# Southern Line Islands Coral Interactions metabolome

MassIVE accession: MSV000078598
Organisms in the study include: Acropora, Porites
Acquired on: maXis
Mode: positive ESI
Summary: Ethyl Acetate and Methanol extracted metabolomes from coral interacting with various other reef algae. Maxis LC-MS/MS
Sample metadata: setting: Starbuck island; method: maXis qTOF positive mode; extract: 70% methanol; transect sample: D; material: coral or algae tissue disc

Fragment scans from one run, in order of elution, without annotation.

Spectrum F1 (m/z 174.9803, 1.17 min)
strong (>30%): 116.972 122.945 138.951 140.960 146.964 156.963 158.970
medium (5-30%): 94.893 120.959 134.944 145.998 148.942 152.950 166.955

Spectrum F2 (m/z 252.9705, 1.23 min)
strong (>30%): 175.120 198.928 216.938 234.950
medium (5-30%): 119.046 136.923 138.962 139.001 154.933 159.849 180.920 182.914 183.901 194.978 200.928 210.061 216.886 218.069 218.933 232.991 236.945 247.010 250.867
weak (<5%): 81.082 177.785

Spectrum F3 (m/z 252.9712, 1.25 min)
strong (>30%): 109.062 117.976 151.026 165.981 166.854 174.943 194.961 195.955 196.937 201.222 213.921 214.090 216.940 218.937 231.938 234.946 236.945
medium (5-30%): 167.920 172.993 173.100 182.231 191.071 192.940 193.070 199.928 205.990 208.935 235.966

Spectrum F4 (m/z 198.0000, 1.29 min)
strong (>30%): 116.973 134.939 138.951 139.942 156.962 157.074 158.967 176.985 195.902
medium (5-30%): 96.936 96.950 106.989 111.111 120.953 128.074 133.098 146.935 155.988 157.968 160.893 161.955 166.950 172.998 174.967 175.020 175.102 177.979

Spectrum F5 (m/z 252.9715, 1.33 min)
strong (>30%): 80.030 117.027 120.949 127.972 139.963 156.973 160.116 184.928 196.909 198.932 201.916 208.929 216.939 218.940 219.960 234.953 236.946 237.924
medium (5-30%): 134.939 140.920 180.984 191.941 199.909 208.987 212.039 214.921 217.928 235.945

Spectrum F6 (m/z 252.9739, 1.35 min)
strong (>30%): 137.069 151.893 158.987 167.915 185.925 198.928 216.938 234.947 236.945
medium (5-30%): 123.082 135.956 138.959 151.033 156.968 161.084 165.904 167.949 178.922 192.951 199.917 199.936 199.990 200.931 202.109 208.922 218.940 229.103 235.953

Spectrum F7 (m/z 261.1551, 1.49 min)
strong (>30%): 131.957 136.923 138.924 142.940 156.981 167.900 175.914 178.941 181.922 186.917 198.927 202.908 207.923 208.955 214.921 216.933 232.918 234.833 234.945 235.944
medium (5-30%): 125.905 236.945 244.934

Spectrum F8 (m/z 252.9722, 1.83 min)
strong (>30%): 134.932 137.964 138.961 140.069 151.136 158.936 160.113 164.120 179.922 184.968 185.988 190.999 193.893 194.945 195.946 196.878 198.926 216.937 218.884 218.943 222.972 228.932 234.952 235.943 236.932 239.963 240.936 252.974

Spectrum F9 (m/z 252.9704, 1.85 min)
strong (>30%): 49.901 136.083 138.961 143.944 186.901 198.923 208.940 210.924 216.938 234.947
medium (5-30%): 116.923 134.941 156.983 174.980 182.930 184.925 197.812 199.917 201.923 208.917 213.924 217.021 235.028 235.954 235.984 236.946 237.245 238.947

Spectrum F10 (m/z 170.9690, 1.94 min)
strong (>30%): 116.935 142.979 152.947
medium (5-30%): 102.946 110.011

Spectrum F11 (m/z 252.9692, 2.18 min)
strong (>30%): 116.932 166.903 191.941 198.930 199.926 216.941 234.949
medium (5-30%): 109.094 120.080 120.950 133.017 138.966 140.069 150.962 152.952 178.931 183.912 184.960 198.117 200.867 200.932 213.933 217.930 218.896 218.949 236.899 236.942 239.936

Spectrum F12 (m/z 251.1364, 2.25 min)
strong (>30%): 198.929 216.940 234.946
medium (5-30%): 53.898 127.973 154.067 161.988 162.906 173.082 179.904 181.923 191.941 195.927 199.920 201.005 204.081 235.945 236.956 246.104
